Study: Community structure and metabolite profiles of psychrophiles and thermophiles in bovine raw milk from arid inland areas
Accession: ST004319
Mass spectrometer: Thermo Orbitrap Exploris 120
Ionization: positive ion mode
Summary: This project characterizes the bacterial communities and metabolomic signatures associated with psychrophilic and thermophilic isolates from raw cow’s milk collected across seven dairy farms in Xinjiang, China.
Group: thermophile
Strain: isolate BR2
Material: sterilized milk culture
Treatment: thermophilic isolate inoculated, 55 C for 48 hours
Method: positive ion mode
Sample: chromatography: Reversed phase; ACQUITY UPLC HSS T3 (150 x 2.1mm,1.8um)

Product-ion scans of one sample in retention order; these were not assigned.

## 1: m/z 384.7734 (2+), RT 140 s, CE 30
VS, above 60% of base peak	102.092
S, 25-60%	85.725 123.117 184.171 234.179 334.729 384.776
M, 5-25%	86.442 97.065 110.721 135.296 160.093 168.512 193.140 247.234 442.472 450.286

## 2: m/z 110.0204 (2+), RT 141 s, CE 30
VS, above 60% of base peak	87.004
S, 25-60%	77.999
M, 5-25%	87.506 88.004 89.507 98.512 113.964 131.975
W, below 5%	86.007 96.010 97.010 99.512

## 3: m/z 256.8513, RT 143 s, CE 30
VS, above 60% of base peak	102.092 123.118 143.094 202.108
S, 25-60%	50.968 81.070 193.139

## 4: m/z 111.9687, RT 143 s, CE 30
VS, above 60% of base peak	88.004
S, 25-60%	89.002 97.010
M, 5-25%	42.034 70.942 78.999 98.007
W, below 5%	90.001 100.012

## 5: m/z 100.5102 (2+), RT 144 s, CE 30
VS, above 60% of base peak	59.061 79.018
S, 25-60%	56.965 70.013
M, 5-25%	55.055 67.510 88.004 88.024 134.465 149.602 185.339

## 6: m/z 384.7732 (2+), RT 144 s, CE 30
VS, above 60% of base peak	102.092
S, 25-60%	123.117 202.109 334.729 335.230 384.777
M, 5-25%	83.955 109.189 127.690 140.416 197.205 234.179 279.882 585.374

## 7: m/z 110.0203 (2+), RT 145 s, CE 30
VS, above 60% of base peak	87.004
S, 25-60%	77.999
M, 5-25%	87.506 88.004 89.507 98.512 113.964 131.975
W, below 5%	86.007 96.010 97.010 99.513

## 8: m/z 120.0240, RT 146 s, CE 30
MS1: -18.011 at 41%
VS, above 60% of base peak	119.090
S, 25-60%	120.024
M, 5-25%	120.056 120.081 120.092

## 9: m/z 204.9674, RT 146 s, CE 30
VS, above 60% of base peak	149.024
M, 5-25%	58.224 60.390 67.453 73.600 114.972 186.483

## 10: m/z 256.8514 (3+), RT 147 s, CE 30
VS, above 60% of base peak	102.092 123.117 143.094 193.139 202.108 302.197
S, 25-60%	81.070 85.065 345.241
M, 5-25%	84.081 114.565 123.080 143.597 145.050 164.610 193.641 227.139 234.179 245.150 284.187 303.200 324.219

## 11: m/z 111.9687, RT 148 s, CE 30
VS, above 60% of base peak	88.005
S, 25-60%	89.002 97.010
M, 5-25%	42.034 78.999 98.007
W, below 5%	70.942 90.001 100.012

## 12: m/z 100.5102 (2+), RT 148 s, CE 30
VS, above 60% of base peak	59.061 79.018
S, 25-60%	56.965 70.013 88.023
M, 5-25%	60.045 82.879 83.014 88.004 91.313 163.219 192.679

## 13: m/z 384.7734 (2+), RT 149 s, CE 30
VS, above 60% of base peak	102.092
S, 25-60%	123.117 202.109 234.179 334.729 585.382
M, 5-25%	81.070 119.753 163.688 184.136 206.298 223.032 284.187 284.682

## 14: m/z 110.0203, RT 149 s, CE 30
VS, above 60% of base peak	87.004
S, 25-60%	77.999
M, 5-25%	42.034 88.004
W, below 5%	86.007 96.010 97.010

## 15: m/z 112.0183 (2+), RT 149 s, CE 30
VS, above 60% of base peak	88.004
S, 25-60%	89.002 97.010 99.512
M, 5-25%	70.942 78.999 88.503 89.503 90.001 90.507 98.008 100.012 100.510 115.964 117.960 133.975 135.970 138.980
W, below 5%	79.498 79.997 91.505 108.518

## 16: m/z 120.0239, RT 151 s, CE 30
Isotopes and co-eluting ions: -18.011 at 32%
VS, above 60% of base peak	120.024
S, 25-60%	91.054
M, 5-25%	103.861 105.017

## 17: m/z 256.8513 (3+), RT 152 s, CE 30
VS, above 60% of base peak	102.092 123.117 143.095 193.139 202.108 302.198
S, 25-60%	81.070 245.151 345.238
M, 5-25%	84.081 85.065 145.050 162.077 164.611 193.641 203.111 206.147 227.140 234.179 284.189 303.201 324.217

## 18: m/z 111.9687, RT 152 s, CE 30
VS, above 60% of base peak	88.004
S, 25-60%	89.002 97.010
M, 5-25%	42.034 70.942 78.999 98.007
W, below 5%	90.001 100.012

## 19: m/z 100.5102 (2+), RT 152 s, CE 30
VS, above 60% of base peak	59.061 79.018
M, 5-25%	51.065 55.054 70.013 82.028 88.005 144.204 186.141

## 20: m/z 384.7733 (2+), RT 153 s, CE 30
VS, above 60% of base peak	102.092
S, 25-60%	123.117 202.108 234.180 334.729 384.775
M, 5-25%	87.048 87.744 96.777 119.543 145.223 184.170 189.130 193.139 299.908 302.195 332.930 485.284 585.378

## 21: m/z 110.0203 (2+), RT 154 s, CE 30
VS, above 60% of base peak	87.004
S, 25-60%	77.999 98.512
M, 5-25%	87.505 88.004 89.507 99.512 110.020 113.964 131.975
W, below 5%	86.007 98.015 107.020 154.991

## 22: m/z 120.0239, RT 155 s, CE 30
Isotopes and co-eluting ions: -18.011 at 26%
VS, above 60% of base peak	120.024
M, 5-25%	42.266 53.686 61.394 62.435 76.664 100.571

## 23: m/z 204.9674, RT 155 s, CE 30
VS, above 60% of base peak	149.024
M, 5-25%	60.067 70.908 105.995 114.972

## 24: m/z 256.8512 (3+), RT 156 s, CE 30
VS, above 60% of base peak	102.092 123.117 143.094 193.139 202.108 302.197
S, 25-60%	81.070 345.240
M, 5-25%	84.081 85.065 114.566 143.596 145.050 162.077 164.610 193.640 227.140 234.179 245.149 284.187 303.202 324.218

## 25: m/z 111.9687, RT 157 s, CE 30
VS, above 60% of base peak	88.004
S, 25-60%	89.002 97.010
M, 5-25%	42.034 70.942 78.999 98.007
W, below 5%	90.001

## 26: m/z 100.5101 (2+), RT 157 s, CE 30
VS, above 60% of base peak	59.061 79.018
M, 5-25%	55.018 55.055 56.050 56.965 60.045 67.510 70.013 72.045 72.081 76.515 83.013 83.049 83.085 88.005 88.023 89.002 90.526
W, below 5%	57.070 97.010 102.055

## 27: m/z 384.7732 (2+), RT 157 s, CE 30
VS, above 60% of base peak	102.092
S, 25-60%	123.118 334.729 585.379
M, 5-25%	184.170 193.140 202.109 234.178 284.189 307.715 356.187 384.771 485.288 659.231 760.719

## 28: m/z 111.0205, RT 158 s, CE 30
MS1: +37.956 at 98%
VS, above 60% of base peak	87.004
S, 25-60%	77.999 88.004
M, 5-25%	42.034 89.002 97.010
W, below 5%	96.010

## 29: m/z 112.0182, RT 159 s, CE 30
VS, above 60% of base peak	88.004
S, 25-60%	89.002 97.010
M, 5-25%	42.034 70.942 78.999 90.001 98.007 100.013
W, below 5%	79.997

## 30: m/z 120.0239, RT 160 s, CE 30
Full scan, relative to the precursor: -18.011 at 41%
VS, above 60% of base peak	119.090
S, 25-60%	120.024
M, 5-25%	120.045 120.091

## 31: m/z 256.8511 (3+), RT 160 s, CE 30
VS, above 60% of base peak	102.092 123.117 143.095 193.139 202.108 302.197
S, 25-60%	81.070 234.178 345.239
M, 5-25%	84.081 85.065 114.566 145.050 162.077 164.610 193.639 203.111 227.140 245.151 284.188 303.202 324.219

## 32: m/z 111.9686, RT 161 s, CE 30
VS, above 60% of base peak	88.004
S, 25-60%	89.002 97.010
M, 5-25%	42.034 70.942 78.999 98.007
W, below 5%	90.001 100.013

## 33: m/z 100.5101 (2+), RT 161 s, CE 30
VS, above 60% of base peak	59.061 79.018
S, 25-60%	88.023
M, 5-25%	55.018 55.054 56.050 56.965 60.045 67.510 70.013 72.045 72.081 76.516 82.065 83.013 83.049 83.086 88.005 89.002 90.526 97.009 102.055

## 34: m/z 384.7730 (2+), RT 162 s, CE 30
VS, above 60% of base peak	102.092
S, 25-60%	123.117 202.108 334.729 485.289 585.376
M, 5-25%	140.330 184.170 193.139 212.546 234.178 258.254 284.187 384.775 749.093

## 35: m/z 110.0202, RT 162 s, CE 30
VS, above 60% of base peak	87.004
S, 25-60%	77.999
M, 5-25%	42.034 88.004 110.020
W, below 5%	86.007 98.015 107.020

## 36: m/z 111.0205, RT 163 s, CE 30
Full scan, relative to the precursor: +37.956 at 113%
VS, above 60% of base peak	87.004
S, 25-60%	77.999 88.004
M, 5-25%	42.034 89.002 97.010
W, below 5%	96.010

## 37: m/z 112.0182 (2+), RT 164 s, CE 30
VS, above 60% of base peak	88.004 89.002
S, 25-60%	97.010 99.512
M, 5-25%	70.942 78.999 79.498 88.503 89.502 98.007 100.510 115.964 117.960 133.975 138.980
W, below 5%	79.997 90.001 90.507 91.505 100.012 135.971 140.976

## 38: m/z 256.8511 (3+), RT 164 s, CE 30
VS, above 60% of base peak	102.092 123.117 193.139 202.108 302.197
S, 25-60%	81.070 85.065 143.094 245.150 345.241
M, 5-25%	84.081 95.086 114.566 124.121 145.050 164.610 193.640 227.140 234.179 284.187 303.201 324.219

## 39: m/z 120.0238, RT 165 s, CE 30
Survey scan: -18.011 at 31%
VS, above 60% of base peak	120.024
S, 25-60%	65.927 91.055 92.049

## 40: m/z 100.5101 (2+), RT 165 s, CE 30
VS, above 60% of base peak	59.061 79.018
S, 25-60%	88.023
M, 5-25%	55.018 55.054 56.049 56.965 58.505 60.045 67.510 70.013 72.045 72.081 81.521 83.013 83.049 83.086 88.005 89.002 90.526 97.009 98.007

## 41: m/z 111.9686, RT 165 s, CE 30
VS, above 60% of base peak	88.004
S, 25-60%	89.002 97.010
M, 5-25%	42.034 70.942 78.999 98.007
W, below 5%	79.997 90.001 100.011

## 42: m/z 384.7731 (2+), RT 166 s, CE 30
VS, above 60% of base peak	102.092
S, 25-60%	123.117 202.108 284.187 334.728 485.286 585.376
M, 5-25%	81.070 144.514 184.171 234.178 314.718 335.230 586.380

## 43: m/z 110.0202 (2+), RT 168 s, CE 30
VS, above 60% of base peak	87.004
S, 25-60%	77.999 98.512
M, 5-25%	87.505 88.004 89.507 99.512 110.020 113.964 131.975
W, below 5%	86.007 98.015 107.020 154.991

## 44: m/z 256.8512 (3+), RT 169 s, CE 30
VS, above 60% of base peak	102.092 123.117 193.139 202.108 302.197
S, 25-60%	81.070 143.095 345.239
M, 5-25%	84.081 85.065 123.079 143.596 145.050 162.077 164.610 193.640 227.140 234.178 245.151 303.201 324.218 346.244

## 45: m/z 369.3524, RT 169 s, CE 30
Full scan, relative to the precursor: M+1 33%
VS, above 60% of base peak	83.787 369.351

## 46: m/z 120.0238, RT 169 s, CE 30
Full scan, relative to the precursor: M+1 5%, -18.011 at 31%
VS, above 60% of base peak	120.024
S, 25-60%	61.033 73.084 92.049 97.007

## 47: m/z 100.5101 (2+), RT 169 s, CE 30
VS, above 60% of base peak	59.061 79.018
M, 5-25%	55.018 55.054 56.050 56.965 60.045 67.510 70.013 72.045 72.081 76.515 82.065 83.013 83.049 83.086 88.004 88.023 89.002 90.526 97.009
W, below 5%	183.657

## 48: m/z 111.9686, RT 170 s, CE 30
VS, above 60% of base peak	88.004
S, 25-60%	89.002 97.010
M, 5-25%	42.034 70.942 78.999 98.007
W, below 5%	90.001 100.012

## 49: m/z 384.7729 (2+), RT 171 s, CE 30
VS, above 60% of base peak	102.092
S, 25-60%	123.117 202.109 334.729 585.378
M, 5-25%	84.402 103.771 171.479 184.170 193.139 234.177 284.186 314.711 335.232 384.774 415.658 485.285 486.300 559.539

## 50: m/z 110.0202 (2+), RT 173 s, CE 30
VS, above 60% of base peak	87.004
S, 25-60%	77.999 98.512
M, 5-25%	87.505 88.004 89.507 99.512 110.020 113.964 131.974
W, below 5%	86.007 98.015 107.020 154.991

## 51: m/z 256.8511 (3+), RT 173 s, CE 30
VS, above 60% of base peak	102.091 123.117 143.095 193.139 202.108 302.196
S, 25-60%	81.070 245.150 345.240
M, 5-25%	85.065 87.810 93.795 108.425 115.779 143.596 227.141 303.201 329.386

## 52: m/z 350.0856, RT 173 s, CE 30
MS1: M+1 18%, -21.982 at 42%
VS, above 60% of base peak	350.086
S, 25-60%	58.595 81.942 96.375 181.345 185.191 196.749
M, 5-25%	67.140 79.429

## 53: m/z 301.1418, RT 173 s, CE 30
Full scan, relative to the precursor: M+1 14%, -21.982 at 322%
VS, above 60% of base peak	64.996 79.970 98.117 101.858 110.131 112.078 128.063 130.022 145.894 159.942 176.789 183.080 191.099 216.122 233.218 259.919 264.059 290.043 301.139

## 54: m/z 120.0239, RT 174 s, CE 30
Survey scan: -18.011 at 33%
VS, above 60% of base peak	119.090 120.024 120.045
M, 5-25%	120.055

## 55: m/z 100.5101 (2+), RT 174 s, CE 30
VS, above 60% of base peak	59.061 79.018
M, 5-25%	55.018 55.054 56.965 57.070 60.044 67.510 70.013 72.045 72.081 82.065 83.013 83.049 83.086 88.004 88.023 89.002 90.526
W, below 5%	58.065 97.009 98.008

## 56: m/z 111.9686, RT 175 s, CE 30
VS, above 60% of base peak	88.004
S, 25-60%	89.002 97.010
M, 5-25%	42.034 70.942 78.999 98.007
W, below 5%	90.001 100.013

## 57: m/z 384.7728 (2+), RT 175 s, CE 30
VS, above 60% of base peak	102.092
S, 25-60%	123.117 202.108 485.288 585.374
M, 5-25%	82.383 95.085 168.469 193.139 234.179 266.299 284.185 334.730 384.775

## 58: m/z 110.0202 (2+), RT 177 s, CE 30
VS, above 60% of base peak	87.004
S, 25-60%	77.999 98.512
M, 5-25%	87.505 88.004 89.507 99.512 110.020 113.964 131.974
W, below 5%	86.007 98.015 154.991

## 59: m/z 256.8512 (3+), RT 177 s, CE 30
VS, above 60% of base peak	102.092 123.117 143.095 193.139 202.109
S, 25-60%	193.641 302.198 345.240
M, 5-25%	81.070 85.065 243.551 245.150 273.871 432.767

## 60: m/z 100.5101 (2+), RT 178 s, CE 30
VS, above 60% of base peak	59.061 79.018
S, 25-60%	55.054
M, 5-25%	55.018 56.050 56.965 60.044 67.510 70.013 72.045 72.081 81.521 82.029 82.065 83.013 83.049 83.085 88.004 88.023 89.002 90.526 98.008

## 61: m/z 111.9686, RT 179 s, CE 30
VS, above 60% of base peak	88.004
S, 25-60%	89.002 97.010
M, 5-25%	42.034 78.999 98.007
W, below 5%	70.942

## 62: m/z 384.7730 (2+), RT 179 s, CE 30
VS, above 60% of base peak	102.092
S, 25-60%	123.117 334.729 485.287 585.376
M, 5-25%	80.813 98.454 104.240 115.515 184.170 193.141 202.107 234.178 284.186 289.684 314.711 384.775

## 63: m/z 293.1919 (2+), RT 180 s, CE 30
VS, above 60% of base peak	102.092 123.117 193.139 202.106
S, 25-60%	66.910 99.121 134.527 186.247
